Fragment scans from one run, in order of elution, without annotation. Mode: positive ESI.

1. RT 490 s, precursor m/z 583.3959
strong (above 15% of base peak): 583.3964
weak (below 15%): 117.0915,580.3680,581.4025

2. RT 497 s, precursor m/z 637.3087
strong (above 15% of base peak): 325.2032,337.0266,393.0876,525.1830,581.2462,582.2481,637.3079
weak (below 15%): 147.1175,189.1670,326.2033,337.1049,338.1066,394.0904,469.1231,526.1869,583.2493,634.4701,635.4218

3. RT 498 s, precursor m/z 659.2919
strong (above 15% of base peak): 657.4572,659.2904
weak (below 15%): 337.1075,453.3483,601.3162,655.4539,656.4412

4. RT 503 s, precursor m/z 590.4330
strong (above 15% of base peak): 587.4171,588.4207
weak (below 15%): 115.0760,117.0911,135.1169,215.1297,317.1668,379.2128,411.3663,412.3741,587.8422

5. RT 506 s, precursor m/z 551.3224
strong (above 15% of base peak): 551.3216
weak (below 15%): 261.1157,337.1058,338.1065,449.2492,450.2641,451.2660,452.2733,477.2482,478.2520,495.2618,549.3080,549.3738

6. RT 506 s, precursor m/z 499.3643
strong (above 15% of base peak): 497.3805,499.3616
weak (below 15%): 455.3568,496.3416

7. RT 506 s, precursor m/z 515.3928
strong (above 15% of base peak): 513.3475,515.3923
weak (below 15%): 475.3232,476.3210,477.3303,512.3583

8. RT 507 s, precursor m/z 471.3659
strong (above 15% of base peak): 471.3669
weak (below 15%): 95.0866,119.0870,251.0536,293.2175,311.2967,363.1778,368.3603,411.3232,426.3467,455.3518,468.4455,469.3356,469.4406

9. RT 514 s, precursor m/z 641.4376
strong (above 15% of base peak): 325.2004,641.4370
weak (below 15%): 175.1391,305.1596,306.1634,326.2051,337.1071,338.1062,638.4012,638.9386,639.4105

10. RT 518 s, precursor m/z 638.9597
strong (above 15% of base peak): 325.2007,326.2035,337.1067,635.4807,637.4285
weak (below 15%): 157.0929,305.1585,327.2054,337.0407,636.4387,636.4990

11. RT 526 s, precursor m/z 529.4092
strong (above 15% of base peak): 529.4091
weak (below 15%): 135.1154,161.1297,527.3909

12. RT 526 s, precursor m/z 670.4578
strong (above 15% of base peak): 670.4561
weak (below 15%): 117.0938,313.1964,325.2003,365.1356,505.3381,667.4023,667.5109,667.9023,668.4080,668.5051

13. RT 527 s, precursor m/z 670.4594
strong (above 15% of base peak): 670.4564
weak (below 15%): 117.0930,175.1324,325.2017,365.1362,366.1415,407.2093,505.3386,563.3815,621.4105,667.3289,667.4028,667.4550,667.5203,667.8940,668.4228,668.5182

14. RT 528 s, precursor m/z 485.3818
strong (above 15% of base peak): 485.3860
weak (below 15%): 466.3846,483.3601

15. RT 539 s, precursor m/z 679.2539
strong (above 15% of base peak): 337.1063,365.1367,366.1401
weak (below 15%): 87.0450,99.0824,108.0865,115.0753,117.0926,137.1062,157.1243,175.1335,233.1769,243.0945,338.1093,339.1143,367.1417,676.4451,677.4202

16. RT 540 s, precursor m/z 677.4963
strong (above 15% of base peak): 337.1067,365.1376,366.1393
weak (below 15%): 87.0463,99.0821,108.0857,115.0739,117.0919,157.1224,175.1351,338.1119,365.0641,367.1437,674.4449,674.4964,675.4479,675.4949,675.9386

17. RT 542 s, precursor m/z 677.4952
strong (above 15% of base peak): 337.1077,365.1369,366.1411
weak (below 15%): 79.0673,87.0460,108.0861,115.0765,117.0900,157.1230,175.1337,233.1759,243.1001,338.1092,366.0918,367.1437,674.4313,674.4968,675.4530

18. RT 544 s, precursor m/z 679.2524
strong (above 15% of base peak): 337.1063,365.1378,366.1404
weak (below 15%): 99.0815,108.0867,115.0766,117.0904,157.1239,175.1332,243.0971,338.1113,367.1415,677.4495

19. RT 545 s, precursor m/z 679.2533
strong (above 15% of base peak): 337.1062,365.1379,366.1397,645.6326
weak (below 15%): 100.1113,115.0762,117.0939,157.1237,175.1328,338.1117,364.3618,367.1436,381.3829,382.3915,646.6331,663.6492,677.4204,677.4608

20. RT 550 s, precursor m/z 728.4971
strong (above 15% of base peak): 725.8323,728.4993
weak (below 15%): 117.0920,447.2955,505.3378,621.4177,725.4939,725.9440,725.9979,726.1633,726.5025,726.8302

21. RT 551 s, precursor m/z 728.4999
strong (above 15% of base peak): 728.4984
weak (below 15%): 117.0925,175.1286,233.1763,331.2100,389.2505,447.2976,505.3313,563.3779,621.4290,679.4586,680.4523,724.9511,725.4994,725.8359,726.1626,726.5079,726.8436

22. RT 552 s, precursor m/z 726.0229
strong (above 15% of base peak): 117.0947,157.1049,175.1313,186.1230,197.1165,389.2511,447.2935,448.2920,467.3151,505.3292,723.3887,723.5343,723.6031,724.4119

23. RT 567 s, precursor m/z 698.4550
strong (above 15% of base peak): 698.4498
weak (below 15%): 87.0479,189.1115,384.3297,397.2239,415.2372,675.4467,675.9540,676.4432,695.5228,696.5608

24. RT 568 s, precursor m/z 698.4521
strong (above 15% of base peak): 698.4503
weak (below 15%): 229.1370,355.2790,397.2308,401.3580,415.2325,675.4531,696.5541

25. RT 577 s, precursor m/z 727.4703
strong (above 15% of base peak): 725.4994,725.8328,727.4730
weak (below 15%): 108.0853,115.0752,175.1312,475.2807,704.4747,704.9792

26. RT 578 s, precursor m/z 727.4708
strong (above 15% of base peak): 725.4924,725.8324,727.4744
weak (below 15%): 117.0921,175.1320,233.1767,563.3821,679.4483,704.4752

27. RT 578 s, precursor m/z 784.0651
strong (above 15% of base peak): 108.0877,117.0921,175.1352,186.1219,233.1807,337.1172,389.2527,447.3009,563.3781,619.3994,621.4211,726.1710

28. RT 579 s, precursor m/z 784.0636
strong (above 15% of base peak): 115.0755,117.0939,175.1372,337.1045,389.2439,447.2900,505.3297,564.3818,621.4211,679.4543

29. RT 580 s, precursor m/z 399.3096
strong (above 15% of base peak): 399.3107
weak (below 15%): 115.9655,397.2936

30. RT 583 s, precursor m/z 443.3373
strong (above 15% of base peak): 441.3186,443.3347

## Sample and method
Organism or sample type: Homo sapiens
Instrument: maXis
Preparation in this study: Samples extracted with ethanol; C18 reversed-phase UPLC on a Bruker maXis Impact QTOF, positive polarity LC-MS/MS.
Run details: method: C18 RP-UPLC maXis Impact positive mode; material: skin swab; clinical group: healthy late preterm infant
